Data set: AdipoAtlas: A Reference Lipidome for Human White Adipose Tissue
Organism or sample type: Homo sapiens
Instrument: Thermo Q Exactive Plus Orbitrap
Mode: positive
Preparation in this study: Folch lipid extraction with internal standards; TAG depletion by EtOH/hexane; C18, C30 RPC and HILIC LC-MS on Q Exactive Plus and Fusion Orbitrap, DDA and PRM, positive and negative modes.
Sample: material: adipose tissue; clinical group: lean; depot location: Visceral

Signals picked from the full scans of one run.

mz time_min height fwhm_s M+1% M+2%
428.374 4.67 5.5e5 6 - -
712.472 4.67 4.5e5 44 - -
214.095 4.67 3.4e5 12 - -
158.997 4.67 2.3e5 79 - -
285.290 4.68 1.5e6 6 24 -
207.186 4.69 6.2e5 6 13 -
399.739 4.70 3.9e5 52 - -
649.440 4.70 3.7e5 22 - -
700.433 4.70 3.3e5 39 - -
184.062 4.71 7.0e5 112 13 -
698.958 4.71 4.8e5 43 - -
162.005 4.71 3.7e5 111 - -
317.960 4.71 2.6e5 89 - -
402.358 4.72 2.4e6 5 20 -
297.942 4.72 4.0e5 81 - -
205.039 4.73 3.2e5 85 - -
279.932 4.73 3.1e5 80 - -
201.072 4.75 2.8e6 34 - -
151.098 4.75 6.8e5 3 - -
160.971 4.75 3.2e5 136 - -
353.084 4.75 2.6e5 101 - -
167.129 4.75 2.5e5 7 - -
193.986 4.76 1.0e6 127 - -
510.302 4.76 4.3e5 37 - -
316.962 4.76 3.7e5 90 - -
214.084 4.77 4.4e5 12 - -
201.072 4.78 2.7e6 72 9 -
218.010 4.78 6.0e5 119 - -
640.463 4.78 2.4e5 7 43 -
326.181 4.78 5.2e5 8 - -
176.023 4.79 2.8e6 116 - -
159.016 4.79 6.9e5 112 - -
747.999 4.81 4.6e5 43 - -
282.191 4.82 4.7e5 5 - -
199.144 4.82 2.6e5 5 - -
162.969 4.83 1.3e6 40 - -
203.070 4.83 4.3e5 109 - -
214.095 4.83 4.2e5 11 - -
392.749 4.85 7.1e5 11 - -
200.042 4.85 5.7e5 96 - -
699.931 4.85 4.4e5 42 - -
163.098 4.85 3.9e5 4 - -
174.957 4.85 2.8e5 85 - -
374.327 4.85 2.4e5 5 - -
203.996 4.85 1.0e6 187 - -
297.991 4.85 9.4e5 95 - -
201.997 4.85 5.5e5 165 - -
300.024 4.85 5.2e5 96 - -
200.023 4.85 5.0e5 103 - -
403.740 4.85 4.5e5 13 - -
323.040 4.85 3.6e5 46 - -
184.065 4.85 3.5e5 92 - -
201.002 4.85 3.2e5 5 - -
240.066 4.85 2.9e5 25 - -
612.432 4.88 8.5e5 6 34 -
697.955 4.89 2.7e6 48 - -
455.260 4.89 1.4e6 10 - -
315.964 4.89 5.8e5 103 - -
784.490 4.89 5.5e5 11 - -
235.013 4.89 5.3e5 110 - -
322.957 4.89 4.9e5 71 - -
184.003 4.89 4.6e5 66 - -
185.022 4.89 3.5e5 62 - -
222.055 4.89 3.1e5 11 - -
205.994 4.90 5.0e5 114 - -
204.994 4.90 4.1e5 134 - -
316.002 4.90 3.9e5 105 - -
702.409 4.90 2.8e5 11 - -
748.501 4.90 2.6e5 20 - -
673.460 4.90 2.3e5 17 - -
515.293 4.91 8.2e5 10 28 -
393.251 4.91 2.8e5 12 - -
162.969 4.92 1.2e6 11 5 -
202.014 4.92 4.4e5 89 - -
444.777 4.92 2.8e5 12 - -
183.077 4.92 2.6e5 30 - -
663.781 4.92 2.3e5 17 - -
434.759 4.93 4.5e5 12 49 -
868.512 4.93 3.7e5 13 48 -
456.264 4.93 3.5e5 9 - -
214.085 4.93 3.5e5 4 - -
408.754 4.93 3.5e5 52 - -
193.005 4.93 2.6e5 70 - -
153.114 4.94 6.6e5 4 - -
537.275 4.94 5.5e5 10 28 -
165.114 4.94 4.6e5 4 - -
245.188 4.97 1.4e6 7 36 -
444.276 4.97 1.0e6 20 - -
302.196 4.97 9.4e5 17 20 -
445.750 4.97 7.0e5 18 43 -
747.498 4.97 5.7e5 42 - -
361.245 4.98 2.4e6 14 20 -
584.401 5.02 2.1e6 7 30 8
155.154 5.02 8.5e5 5 9 -
151.098 5.02 6.9e5 5 - -
165.114 5.02 5.2e5 5 - -
214.085 5.02 4.3e5 8 - -
163.098 5.02 4.2e5 10 - -
589.356 5.02 3.9e5 6 38 -
192.125 5.02 3.5e5 5 - -
190.109 5.02 3.1e5 5 - -
178.109 5.02 3.1e5 6 - -
167.129 5.02 2.5e5 5 - -
359.229 5.02 2.5e5 12 - -
153.114 5.03 7.0e5 6 - -
217.050 5.05 2.2e6 112 - -
399.247 5.06 1.4e6 11 44 -
274.975 5.06 4.2e5 100 - -
733.482 5.08 1.4e6 43 41 -
683.438 5.08 2.4e5 22 68 -
202.073 5.09 4.0e5 109 - -
430.767 5.10 6.4e5 50 - -
408.252 5.10 1.0e6 53 - -
210.059 5.10 1.0e6 324 - -
214.084 5.10 4.2e5 7 - -
733.984 5.11 1.1e6 43 - -
256.965 5.11 5.9e5 94 - -
330.254 5.11 4.1e5 9 25 -
664.115 5.11 2.6e5 3 - -
333.214 5.12 1.4e6 12 21 -
724.422 5.12 2.4e5 28 39 -
658.784 5.12 2.3e5 11 - -
201.002 5.14 3.3e5 20 - -
214.085 5.17 4.4e5 16 - -
153.114 5.17 3.7e5 6 - -
165.114 5.17 2.4e5 4 - -
151.098 5.17 3.4e5 6 - -
430.265 5.19 1.7e6 49 - -
236.985 5.19 2.7e5 97 - -
719.968 5.20 2.9e6 44 14 -
162.969 5.20 1.1e6 59 - -
421.752 5.20 4.9e5 49 - -
487.401 5.20 4.3e5 6 27 -
722.446 5.20 3.3e5 39 - -
782.519 5.20 3.1e5 31 83 -
218.975 5.23 3.4e5 58 - -
532.315 5.23 3.4e5 23 - -
339.018 5.23 2.6e5 16 - -
770.013 5.26 4.2e5 40 - -
151.098 5.28 8.2e5 2 - -
153.114 5.28 8.0e5 3 - -
163.098 5.28 5.4e5 2 - -
184.145 5.28 5.3e5 154 - -
165.114 5.28 4.6e5 7 - -
178.109 5.28 3.7e5 8 - -
192.125 5.28 3.1e5 5 - -
190.109 5.28 2.7e5 2 - -
705.451 5.28 2.4e5 40 - -
167.129 5.28 2.3e5 5 - -
656.458 5.31 3.7e5 7 42 -
554.328 5.31 3.3e5 45 - -
214.095 5.33 4.6e5 33 - -
769.511 5.34 5.7e5 40 43 -
212.074 5.35 1.6e6 70 - -
744.459 5.35 2.8e5 13 - -
725.485 5.35 2.7e5 8 - -
741.480 5.36 2.8e6 47 - -
755.997 5.36 9.0e5 45 - -
282.014 5.36 6.0e5 98 11 -
721.944 5.36 4.0e5 38 - -
720.470 5.36 1.3e6 42 - -
425.753 5.36 3.7e5 11 - -
414.762 5.36 3.4e5 6 - -
828.516 5.36 3.0e5 9 48 -
298.150 5.37 9.0e5 6 16 -
321.290 5.37 7.9e5 5 31 -
303.105 5.37 5.4e5 6 15 -
466.289 5.38 7.7e5 13 - -
443.765 5.40 4.6e5 26 - -
581.301 5.41 3.3e5 9 28 -
210.029 5.41 2.8e5 94 - -
559.319 5.42 4.4e5 10 24 -
160.987 5.42 3.0e5 71 - -
499.287 5.42 1.0e6 10 22 -
467.764 5.42 4.5e5 13 52 -
214.085 5.42 4.3e5 22 - -
177.981 5.43 1.4e6 52 - -
500.331 5.43 4.9e5 35 72 -
628.427 5.44 9.4e5 8 34 -
217.089 5.44 3.7e5 77 - -
201.002 5.48 2.3e5 11 - -
421.260 5.48 1.0e6 8 13 -
427.390 5.51 8.9e5 6 31 -
421.761 5.51 4.5e5 7 28 -
425.374 5.51 2.9e5 6 33 -
151.098 5.55 7.8e5 3 - -
153.114 5.55 7.7e5 3 - -
163.098 5.55 6.0e5 3 - -
178.109 5.55 4.1e5 4 - -
743.958 5.55 3.4e5 35 - -
192.125 5.55 3.1e5 5 - -
190.109 5.55 3.1e5 4 - -
452.278 5.56 2.0e6 50 - -
755.495 5.56 1.2e6 43 34 -
791.524 5.56 3.8e5 40 - -
165.114 5.59 3.2e5 4 - -
466.330 5.60 1.7e6 8 24 -
178.134 5.60 1.5e6 5 11 8
452.780 5.60 9.2e5 46 - -
742.984 5.60 4.9e5 39 - -
